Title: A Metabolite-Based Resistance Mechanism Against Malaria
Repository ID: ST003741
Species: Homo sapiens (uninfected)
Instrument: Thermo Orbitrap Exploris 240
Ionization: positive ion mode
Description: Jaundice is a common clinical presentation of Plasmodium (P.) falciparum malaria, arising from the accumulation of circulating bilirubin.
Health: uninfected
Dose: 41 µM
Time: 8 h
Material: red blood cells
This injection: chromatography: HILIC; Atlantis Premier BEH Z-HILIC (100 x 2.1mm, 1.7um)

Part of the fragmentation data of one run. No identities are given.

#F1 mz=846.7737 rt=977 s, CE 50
795.4303, 622 | 767.4421, 999 | 725.8544, 603 | 654.3671, 581 | 612.3860, 879
593.3348, 732 | 582.3177, 530 | 553.3064, 962 | 449.2464, 551

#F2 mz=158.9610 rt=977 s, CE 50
131.1186, 999 | 45.8894, 634

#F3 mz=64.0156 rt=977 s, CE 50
60.3405, 964 | 47.0115, 920 | 41.2093, 999

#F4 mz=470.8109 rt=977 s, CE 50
282.8735, 966 | 83.3544, 999 | 73.5933, 936 | 61.8000, 806 | 59.6136, 931
55.0530, 988

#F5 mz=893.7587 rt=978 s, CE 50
767.4428, 999 | 654.3594, 515 | 553.3031, 323

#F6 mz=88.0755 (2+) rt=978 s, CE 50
149.1069, 123 | 112.3076, 132 | 88.0755, 999 | 70.0651, 538 | 66.7605, 135
61.6192, 134 | 59.2357, 127 | 47.1965, 121 | 44.5248, 126 | 43.0178, 391

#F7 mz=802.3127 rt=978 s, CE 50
780.9191, 999

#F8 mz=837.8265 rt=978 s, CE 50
511.9469, 302 | 428.9792, 425 | 290.8012, 311 | 278.3020, 298 | 246.2675, 315
120.0812, 399 | 110.0716, 999 | 88.9497, 300

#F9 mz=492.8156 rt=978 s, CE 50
241.6333, 999 | 194.4451, 940 | 104.2795, 993 | 95.7917, 809 | 88.5879, 995

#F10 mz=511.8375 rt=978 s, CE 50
327.9409, 905 | 268.4434, 958 | 125.3918, 917 | 104.5835, 944 | 97.2658, 978
90.5076, 917 | 82.4077, 949 | 77.8194, 999 | 73.0036, 963 | 72.9478, 981

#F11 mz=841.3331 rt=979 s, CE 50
820.4803, 332 | 813.4274, 222 | 773.4275, 202 | 772.9286, 288 | 772.4209, 332
768.4492, 360 | 767.4399, 862 | 750.4218, 181 | 749.4399, 310 | 693.3818, 189
656.3683, 223 | 655.3627, 332 | 654.3569, 999 | 637.3297, 263 | 621.3458, 179
554.2868, 231 | 553.3098, 433 | 538.2273, 267 | 524.2493, 275 | 467.1832, 387
466.2766, 233 | 445.2093, 192

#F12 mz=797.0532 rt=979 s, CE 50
792.4273, 256 | 773.4306, 288 | 772.4257, 392 | 768.4381, 573 | 767.4408, 999
749.4415, 477 | 708.3750, 274 | 656.3641, 297 | 655.3612, 520 | 654.3570, 916
637.3265, 433 | 636.8452, 249 | 621.3455, 256 | 554.2919, 516 | 553.3097, 747
538.2279, 462 | 536.2747, 270 | 524.2482, 336 | 497.2134, 288 | 484.2895, 302
476.2607, 272 | 467.1895, 480

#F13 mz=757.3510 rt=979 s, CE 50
749.4442, 301 | 727.3735, 341 | 693.8928, 369 | 655.3594, 347 | 654.3577, 999
637.3371, 339 | 621.3456, 293 | 590.3356, 325 | 553.3120, 347 | 484.2849, 294
467.1825, 378 | 453.2093, 289 | 400.1641, 338

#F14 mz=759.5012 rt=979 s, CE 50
728.9177, 999 | 638.7753, 938 | 476.9323, 903 | 464.0176, 880 | 400.1642, 806

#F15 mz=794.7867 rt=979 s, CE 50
472.8106, 541 | 343.2849, 610 | 169.0368, 615 | 110.0710, 999

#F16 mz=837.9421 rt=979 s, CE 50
220.2465, 277 | 110.0716, 999 | 107.9234, 292 | 93.8893, 283

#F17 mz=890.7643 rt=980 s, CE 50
867.5079, 244 | 866.5057, 468 | 820.4816, 322 | 813.4297, 291 | 807.4175, 223
772.9257, 257 | 772.4210, 366 | 768.4460, 323 | 767.4391, 992 | 749.4426, 322
726.3834, 227 | 693.3839, 228 | 656.3698, 236 | 655.3608, 346 | 654.3571, 999
637.3380, 329 | 553.3116, 557 | 546.2607, 282 | 538.2292, 287 | 524.2475, 250
467.1838, 373 | 466.2775, 246

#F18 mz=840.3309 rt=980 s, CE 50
1154.6024, 805 | 1054.5836, 999 | 901.9828, 699 | 855.4361, 752 | 841.2255, 787
840.1369, 805

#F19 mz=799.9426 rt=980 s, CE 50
767.4572, 999 | 655.3615, 776 | 654.3591, 815 | 445.9604, 620

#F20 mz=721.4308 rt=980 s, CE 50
2235.9155, 584 | 1660.3485, 565 | 721.4825, 999

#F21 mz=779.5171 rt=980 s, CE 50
463.6803, 999

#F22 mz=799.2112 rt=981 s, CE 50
795.4742, 385 | 767.4450, 999 | 742.3790, 373 | 693.3752, 363 | 656.3615, 322
654.3585, 806 | 578.2925, 265 | 553.3083, 324 | 527.7810, 324 | 441.1898, 338

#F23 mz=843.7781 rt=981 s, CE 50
841.4473, 812 | 820.4920, 786 | 768.4441, 632 | 767.4443, 999 | 750.4226, 571
749.4424, 658 | 656.8694, 653 | 654.3583, 851 | 553.3046, 997 | 538.2218, 531
462.2348, 502

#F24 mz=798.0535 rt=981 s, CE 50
767.4417, 991 | 747.3977, 754 | 654.3572, 999

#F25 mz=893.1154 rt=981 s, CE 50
880.5001, 492 | 768.4542, 392 | 767.4484, 999 | 654.3597, 954 | 637.3336, 397
553.3085, 357 | 524.2458, 316 | 476.2593, 441 | 467.1891, 338 | 445.2188, 408
400.1589, 360

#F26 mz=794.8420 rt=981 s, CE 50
208.7371, 716 | 190.8092, 594 | 182.4536, 822 | 129.6271, 711 | 110.0715, 876
86.0967, 999

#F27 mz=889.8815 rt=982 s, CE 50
885.4989, 278 | 866.5078, 375 | 841.4564, 255 | 795.4117, 265 | 772.4296, 384
767.4423, 999 | 749.4385, 357 | 693.3721, 279 | 670.3888, 261 | 655.3622, 256
654.3602, 806 | 554.2943, 269 | 553.3088, 289 | 538.2244, 258 | 524.2523, 261
497.2143, 281 | 467.1830, 250 | 466.2782, 255 | 445.2044, 274 | 423.1901, 249
400.1657, 235

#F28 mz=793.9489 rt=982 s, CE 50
771.2251, 819 | 704.0351, 784 | 620.1414, 795 | 198.0191, 839 | 110.0714, 972
86.0967, 989 | 84.0805, 999

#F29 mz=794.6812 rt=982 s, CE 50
503.1188, 798 | 466.3017, 665 | 110.0711, 889 | 84.0808, 999

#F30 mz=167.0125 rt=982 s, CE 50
122.1429, 106 | 116.5853, 104 | 102.3401, 104 | 84.9596, 999 | 44.5785, 104
42.6656, 109 | 42.4840, 93 | 42.1339, 96
